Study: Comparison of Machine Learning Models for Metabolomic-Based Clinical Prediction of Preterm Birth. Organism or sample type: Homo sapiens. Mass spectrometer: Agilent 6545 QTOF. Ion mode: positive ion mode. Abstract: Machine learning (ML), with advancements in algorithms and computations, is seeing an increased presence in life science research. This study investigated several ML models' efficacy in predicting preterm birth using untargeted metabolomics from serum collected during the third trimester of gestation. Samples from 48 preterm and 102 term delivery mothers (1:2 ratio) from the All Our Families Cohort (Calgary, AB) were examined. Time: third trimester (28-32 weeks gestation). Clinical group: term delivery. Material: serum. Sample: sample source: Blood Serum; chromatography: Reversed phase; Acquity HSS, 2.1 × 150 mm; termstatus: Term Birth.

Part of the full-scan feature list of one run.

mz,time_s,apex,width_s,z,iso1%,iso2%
207.062,255,1.3e3,12,-,-,-
697.797,255,1.1e3,3,2,61,-
751.428,256,3.6e3,13,-,-,-
686.807,256,3.3e3,3,2,81,-
765.416,256,2.9e3,12,1,44,-
950.518,256,2.4e3,12,1,49,17
643.291,256,1.5e3,3,2,73,-
434.518,256,1.4e3,3,3,78,-
908.507,256,1.1e3,14,-,-,-
253.141,256,1.3e3,4,-,-,-
652.366,256,7.8e3,17,-,-,-
705.392,256,2.7e3,13,-,-,-
175.073,256,1.6e3,4,-,-,-
889.513,256,1.2e3,10,-,-,-
179.154,257,1.2e3,4,-,-,-
162.128,257,1.1e3,5,-,-,-
177.052,257,2.5e3,4,-,-,-
152.070,257,1.5e3,3,-,-,-
224.089,257,1.5e3,2,-,-,-
319.170,257,2.3e3,4,1,16,-
208.094,257,2.1e3,3,-,-,-
267.179,257,1.5e3,7,-,-,-
109.064,257,1.2e3,5,-,-,-
169.086,258,3.8e3,5,-,-,-
273.130,258,3.1e3,3,1,18,-
653.368,258,2.8e3,18,-,-,-
221.077,258,1.6e3,4,-,-,-
186.112,258,9.8e2,4,-,-,-
227.089,258,4.4e3,4,1,11,-
737.418,258,4.2e3,24,1,36,12
175.034,258,6.2e3,8,-,-,-
922.523,258,4.5e3,6,-,-,-
234.109,258,4.3e3,3,1,15,-
254.174,258,1.5e3,3,-,-,-
194.115,258,1.2e3,7,-,-,-
880.502,258,1.1e3,14,-,-,-
513.267,258,9.7e2,11,1,41,-
552.313,259,2.4e3,6,-,-,-
712.387,259,1.6e3,14,-,-,-
267.120,259,3.1e3,10,-,-,-
202.180,259,2.4e3,3,-,-,-
358.242,259,2.0e3,4,-,-,-
271.114,259,1.9e3,5,-,-,-
574.357,259,1.3e3,5,1,33,-
415.252,259,1.3e3,3,-,-,-
134.060,259,2.0e3,3,-,-,-
627.318,259,1.2e3,9,1,34,-
239.088,260,3.8e3,18,-,-,-
781.444,260,3.7e3,16,1,40,-
254.135,260,1.9e3,4,-,-,-
876.487,260,1.8e3,19,1,50,-
923.526,260,1.9e3,14,1,27,-
744.320,260,5.0e3,3,2,67,-
257.135,260,4.6e3,4,-,-,-
489.222,260,3.2e3,4,3,80,-
376.906,260,2.2e3,3,-,-,-
386.203,260,2.0e3,3,-,-,-
752.302,260,1.5e3,3,2,77,-
755.311,260,1.1e3,3,2,78,-
229.143,260,1.0e3,4,-,-,-
879.501,261,5.1e3,12,-,-,-
214.105,261,4.6e3,3,-,-,-
501.871,261,4.5e3,4,3,69,-
179.067,261,1.5e3,5,-,-,-
211.132,261,3.4e3,4,-,-,-
376.655,261,2.3e3,3,-,-,-
779.434,261,1.3e3,28,-,-,-
154.086,261,5.9e3,3,1,11,-
136.075,261,1.3e3,7,-,-,-
95.049,261,1.1e3,4,-,-,-
400.219,262,1.9e3,13,-,-,-
189.050,262,1.3e3,5,-,-,-
114.091,262,3.4e3,4,-,-,-
166.123,262,2.7e3,3,-,-,-
583.309,262,1.1e3,7,1,43,-
823.455,262,1.1e3,15,1,56,-
620.340,262,1.1e3,16,-,-,-
763.434,263,6.9e3,14,1,38,-
120.055,263,2.6e3,4,-,-,-
333.150,263,1.5e3,3,-,-,-
213.110,263,7.6e3,4,-,-,-
419.756,263,1.4e3,13,-,-,-
303.140,263,7.7e3,7,1,12,-
243.120,263,1.1e3,18,-,-,-
721.389,263,9.9e2,6,-,-,-
209.078,264,7.6e3,5,1,10,-
451.213,264,5.1e3,3,1,16,-
161.057,264,1.3e3,3,-,-,-
446.257,264,1.1e3,3,-,-,-
235.070,264,5.6e3,3,-,-,-
237.068,264,1.7e3,3,-,-,-
816.460,264,1.6e3,13,-,-,-
377.176,265,3.0e3,4,1,15,-
521.255,265,5.9e3,3,1,22,-
284.146,265,2.6e3,4,1,16,-
303.166,265,1.3e3,13,-,-,-
609.789,265,1.5e3,3,2,64,-
380.253,265,1.1e3,4,-,-,-
427.754,265,1.1e3,10,-,-,-
478.308,266,1.8e3,10,-,-,-
183.101,266,1.5e3,6,-,-,-
172.133,266,1.1e3,3,-,-,-
223.093,266,4.9e3,7,1,14,-
225.073,266,2.4e3,10,-,-,-
516.758,266,1.6e3,3,2,54,-
394.167,266,1.5e3,3,2,36,-
663.381,266,1.4e3,10,-,-,-
347.160,266,4.9e3,3,1,20,-
263.115,266,1.9e3,3,3,52,-
486.280,266,1.3e3,12,-,-,-
671.344,266,1.3e3,7,-,-,-
255.120,267,2.8e3,5,1,13,-
746.418,267,2.0e3,9,1,64,-
475.791,267,9.7e2,12,-,-,-
989.565,267,6.5e3,12,-,-,-
171.100,267,2.2e3,4,-,-,-
506.276,267,1.3e3,15,-,-,-
666.380,267,1.0e3,17,-,-,-
248.125,267,9.9e2,4,-,-,-
253.104,268,2.7e3,12,1,14,-
253.153,268,1.3e3,4,-,-,-
455.261,268,7.4e3,5,1,21,-
257.099,268,6.5e3,4,1,13,-
213.112,268,3.4e3,6,-,-,-
892.512,268,2.5e3,15,1,45,-
475.289,268,1.7e3,13,-,-,-
258.130,268,5.0e3,7,-,-,-
874.502,268,4.3e3,15,1,53,-
285.129,268,2.7e3,4,-,-,-
209.115,268,1.7e3,6,-,-,-
153.090,268,1.2e3,10,-,-,-
238.106,268,1.1e3,3,-,-,-
987.559,268,1.1e3,25,1,52,-
990.568,269,3.0e3,12,1,28,-
185.128,269,3.0e3,3,-,-,-
254.174,269,1.5e3,4,-,-,-
217.106,269,1.5e3,4,-,-,-
483.284,269,1.3e3,8,2,55,-
223.153,269,2.2e3,3,-,-,-
402.268,270,1.9e3,3,-,-,-
331.171,270,1.5e3,5,-,-,-
363.197,270,1.3e3,4,-,-,-
562.312,270,1.1e3,11,-,-,-
241.104,270,6.0e3,5,1,10,-
179.067,270,1.9e3,5,-,-,-
511.286,270,1.6e3,16,-,-,-
120.080,270,1.5e3,4,-,-,-
848.487,270,3.1e3,22,1,46,-
328.231,270,1.4e3,6,-,-,-
531.325,270,1.0e3,10,-,-,-
175.075,271,2.4e3,3,-,-,-
194.115,271,2.2e3,4,-,-,-
344.193,271,1.7e3,4,-,-,-
237.168,271,1.1e3,10,-,-,-
207.098,271,2.7e3,5,-,-,-
222.110,271,1.2e3,4,-,-,-
197.115,272,1.6e3,5,-,-,-
172.097,272,1.5e3,3,-,-,-
530.824,272,1.5e3,11,1,35,-
553.308,272,1.3e3,19,2,51,-
731.407,272,1.2e3,13,-,-,-
566.329,272,5.2e3,11,1,32,-
541.815,272,1.3e3,10,-,-,-
608.340,272,2.4e3,18,-,-,-
561.810,272,1.6e3,11,-,-,-
495.239,273,3.3e3,3,1,17,-
985.570,273,3.1e3,14,1,54,-
617.344,273,1.5e3,15,-,-,-
123.044,273,1.4e3,4,-,-,-
857.487,273,1.2e3,10,1,74,-
565.281,273,5.9e3,3,1,26,-
959.554,273,1.9e3,22,1,51,-
560.321,273,1.1e3,5,-,-,-
552.806,273,1.7e3,11,-,-,-
240.156,274,2.4e3,3,-,-,-
204.063,274,1.8e3,3,-,-,-
188.128,274,1.4e3,3,-,-,-
129.091,274,5.2e3,3,1,8,-
170.117,274,3.6e3,3,-,-,-
253.140,274,1.7e3,6,-,-,-
715.371,274,1.2e3,8,-,-,-
142.122,274,1.2e3,3,-,-,-
364.221,274,1.1e3,4,-,-,-
608.841,274,1.1e3,10,-,-,-
180.101,274,9.8e2,4,-,-,-
386.203,274,6.0e3,4,1,20,-
248.124,274,1.9e3,3,-,-,-
294.691,274,1.7e3,4,2,41,-
664.377,274,1.2e3,20,-,-,-
313.664,274,1.0e3,4,2,59,-
588.374,275,7.1e3,4,1,31,7
213.073,275,2.1e3,3,-,-,-
586.357,275,1.3e3,15,-,-,-
617.846,275,9.7e2,8,-,-,-
421.203,275,1.4e3,4,-,-,-
196.095,275,1.3e3,4,-,-,-
358.209,276,2.0e3,4,1,23,-
663.874,276,1.2e3,15,-,-,-
929.545,276,6.2e3,12,1,47,15
255.120,276,4.5e3,5,-,-,-
